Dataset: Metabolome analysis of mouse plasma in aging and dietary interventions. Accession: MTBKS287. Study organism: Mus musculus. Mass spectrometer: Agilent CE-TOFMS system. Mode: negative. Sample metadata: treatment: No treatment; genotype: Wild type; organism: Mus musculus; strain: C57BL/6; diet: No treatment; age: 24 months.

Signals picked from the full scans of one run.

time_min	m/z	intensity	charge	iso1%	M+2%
6.53	118.939	1.8e3	-	-	-
6.53	682.029	1.7e3	-	-	-
6.55	60.121	8.7e3	-	-	-
6.55	92.191	4.6e3	-	-	-
6.56	92.147	9.3e3	-	-	-
6.56	60.777	2.9e3	-	-	-
6.56	134.047	2.1e3	-	-	-
6.56	121.580	1.8e3	-	-	-
6.57	120.856	2.9e3	-	-	-
6.58	58.785	4.1e3	-	-	-
6.58	60.718	3.4e3	-	-	-
6.58	194.984	1.8e3	-	-	-
6.60	60.185	6.7e3	-	-	-
6.60	121.753	1.5e3	-	-	-
6.62	59.955	7.4e3	-	-	-
6.62	61.090	3.2e3	-	-	-
6.63	60.221	6.0e3	-	-	-
6.63	96.974	1.7e3	-	-	-
6.66	60.315	5.1e3	-	-	-
6.66	61.113	2.8e3	-	-	-
6.66	118.439	2.1e3	-	-	-
6.66	61.277	2.1e3	-	-	-
6.67	120.524	3.9e3	-	-	-
6.67	60.782	2.8e3	-	-	-
6.67	121.214	2.4e3	-	-	-
6.68	59.770	1.1e4	-	-	-
6.68	92.133	9.1e3	-	-	-
6.68	58.794	4.0e3	-	-	-
6.68	60.537	3.7e3	-	-	-
6.69	60.117	8.7e3	-	-	-
6.69	92.162	4.9e3	-	-	-
6.69	150.048	1.8e3	-	-	-
6.70	58.537	3.0e3	-	-	-
6.71	121.753	1.5e3	-	-	-
6.72	60.166	6.7e3	-	-	-
6.73	194.984	2.1e3	-	-	-
6.73	118.883	1.6e3	-	-	-
6.75	60.157	7.1e3	-	-	-
6.75	58.972	4.2e3	-	-	-
6.75	60.764	3.1e3	-	-	-
6.75	121.164	2.8e3	-	-	-
6.76	60.836	2.7e3	-	-	-
6.77	294.982	1.5e3	-	-	-
6.78	121.138	2.8e3	-	-	-
6.78	61.505	1.8e3	-	-	-
6.79	120.920	2.5e3	-	-	-
6.80	118.756	1.7e3	-	-	-
6.82	60.094	9.7e3	-	-	-
6.83	59.979	1.4e4	-	-	-
6.83	121.413	2.0e3	-	-	-
6.86	59.891	8.7e3	-	-	-
6.86	58.874	4.1e3	-	-	-
6.86	73.030	1.6e3	-	-	-
6.87	106.022	1.9e3	-	-	-
6.88	92.537	1.7e3	-	-	-
6.89	92.191	4.0e3	-	-	-
6.90	61.141	2.5e3	-	-	-
6.90	61.400	1.9e3	-	-	-
6.90	91.033	1.7e3	-	-	-
6.91	60.121	8.7e3	-	-	-
6.91	61.227	2.1e3	-	-	-
6.91	92.605	1.4e3	-	-	-
6.92	60.185	6.7e3	-	-	-
6.92	92.224	3.6e3	-	-	-
6.92	120.907	2.7e3	-	-	-
6.92	61.309	2.0e3	-	-	-
6.92	150.048	1.7e3	-	-	-
6.94	92.583	1.6e3	-	-	-
6.95	121.625	1.7e3	-	-	-
6.96	61.583	1.6e3	-	-	-
6.97	121.137	2.8e3	-	-	-
6.98	120.173	7.6e3	-	-	-
6.98	60.302	5.2e3	-	-	-
6.99	59.797	1.0e4	-	-	-
6.99	60.469	4.2e3	-	-	-
6.99	60.600	3.6e3	-	-	-
6.99	61.546	1.7e3	-	-	-
6.99	96.974	1.5e3	-	-	-
7.01	58.683	4.0e3	-	-	-
7.01	134.044	2.5e3	-	-	-
7.02	118.851	1.7e3	-	-	-
7.06	92.258	3.7e3	-	-	-
7.06	121.548	1.9e3	-	-	-
7.06	118.035	1.9e3	-	-	-
7.08	118.718	1.7e3	-	-	-
7.09	60.945	2.5e3	-	-	-
7.10	121.407	2.1e3	-	-	-
7.10	106.018	1.8e3	-	-	-
7.11	121.753	1.6e3	-	-	-
7.12	92.133	9.1e3	-	-	-
7.12	120.901	2.7e3	-	-	-
7.14	119.764	1.1e4	-	-	-
7.14	62.039	2.6e3	-	-	-
7.15	60.207	6.3e3	-	-	-
7.15	58.532	3.0e3	-	-	-
7.15	61.250	2.3e3	-	-	-
7.15	123.990	2.1e3	-	-	-
7.16	58.794	4.2e3	-	-	-
7.17	59.892	8.1e3	-	-	-
7.17	60.374	4.9e3	-	-	-
7.17	118.325	2.0e3	-	-	-
7.18	120.320	5.3e3	-	-	-
7.18	120.486	4.1e3	-	-	-
7.18	58.919	3.8e3	-	-	-
7.19	58.942	4.6e3	-	-	-
7.19	121.689	1.6e3	-	-	-
7.20	106.022	2.1e3	-	-	-
7.21	60.288	5.5e3	-	-	-
7.21	60.945	2.5e3	-	-	-
7.22	58.705	4.0e3	-	-	-
7.22	194.989	1.7e3	-	-	-
7.22	294.982	1.5e3	-	-	-
7.24	122.046	2.6e3	-	-	-
7.26	92.147	9.1e3	-	-	-
7.26	137.048	2.2e3	-	-	-
7.26	117.997	1.8e3	-	-	-
7.27	60.836	2.8e3	-	-	-
7.29	119.651	1.3e4	-	-	-
7.29	120.888	2.7e3	-	-	-
7.30	60.696	3.1e3	-	-	-
7.30	60.909	2.5e3	-	-	-
7.32	59.738	1.2e4	-	-	-
7.32	120.985	2.5e3	-	-	-
7.32	121.497	1.9e3	-	-	-
7.32	61.500	1.7e3	-	-	-
7.34	60.130	8.7e3	-	-	-
7.34	60.411	4.4e3	-	-	-
7.34	60.601	3.5e3	-	-	-
7.34	92.336	2.7e3	-	-	-
7.34	123.990	1.9e3	-	-	-
7.34	92.509	1.8e3	-	-	-
7.34	144.991	1.7e3	-	-	-
7.36	120.435	4.4e3	-	-	-
7.36	61.223	2.2e3	-	-	-
7.36	144.997	1.5e3	-	-	-
7.37	118.439	2.0e3	-	-	-
7.38	119.810	8.9e3	-	-	-
7.38	120.320	5.1e3	-	-	-
7.38	58.687	3.9e3	-	-	-
7.39	91.035	2.3e3	-	-	-
7.39	121.381	2.1e3	-	-	-
7.39	77.023	1.5e3	-	-	-
7.40	60.551	3.7e3	-	-	-
7.40	61.090	3.1e3	-	-	-
7.41	92.163	4.8e3	-	-	-
7.42	119.854	8.3e3	-	-	-
7.42	120.460	4.2e3	-	-	-
7.42	118.414	2.1e3	-	-	-
7.45	59.941	7.7e3	-	-	-
7.45	60.537	3.7e3	-	-	-
7.46	121.279	2.2e3	-	-	-
7.46	61.459	1.8e3	-	-	-
7.48	61.647	1.5e3	-	-	-
7.50	106.022	1.8e3	-	-	-
7.50	121.728	1.5e3	-	-	-
7.51	655.990	1.8e3	-	-	-
7.53	96.970	1.3e4	-	-	-
7.53	60.845	2.6e3	-	-	-
7.55	61.090	2.9e3	-	-	-
7.57	60.121	8.8e3	-	-	-
7.57	62.032	2.3e3	-	-	-
7.57	134.044	2.2e3	-	-	-
7.58	60.221	6.5e3	-	-	-
7.59	60.392	4.8e3	-	-	-
7.59	92.219	3.7e3	-	-	-
7.59	92.398	2.5e3	-	-	-
7.61	124.036	2.7e3	-	-	-
7.63	58.745	4.4e3	-	-	-
7.63	120.818	3.0e3	-	-	-
7.64	96.975	1.1e4	-	-	-
7.64	92.133	1.0e4	-	-	-
7.64	60.782	2.9e3	-	-	-
7.64	92.437	2.3e3	-	-	-
7.64	137.048	1.6e3	-	-	-
7.65	60.941	2.5e3	-	-	-
7.65	61.692	1.5e3	-	-	-
7.68	118.318	1.9e3	-	-	-
7.69	121.792	1.4e3	-	-	-
7.70	121.715	1.5e3	-	-	-
7.73	60.094	9.8e3	-	-	-
7.73	92.163	4.9e3	-	-	-
7.73	58.977	4.2e3	-	-	-
7.73	129.000	1.8e3	-	-	-
7.74	60.447	4.5e3	-	-	-
7.74	92.191	4.2e3	-	-	-
7.75	137.044	1.5e3	-	-	-
7.76	59.887	8.6e3	-	-	-
7.76	60.379	4.6e3	-	-	-
7.76	61.684	1.6e3	-	-	-
7.76	118.819	1.5e3	-	-	-
7.77	58.728	4.2e3	-	-	-
7.77	92.515	1.7e3	-	-	-
7.78	60.284	5.6e3	-	-	-
7.78	61.090	3.1e3	-	-	-
7.78	121.394	1.9e3	-	-	-
7.78	118.883	1.5e3	-	-	-
7.79	58.687	4.3e3	-	-	-
7.81	61.423	1.8e3	-	-	-
7.83	60.546	4.0e3	-	-	-
7.83	91.038	2.1e3	-	-	-
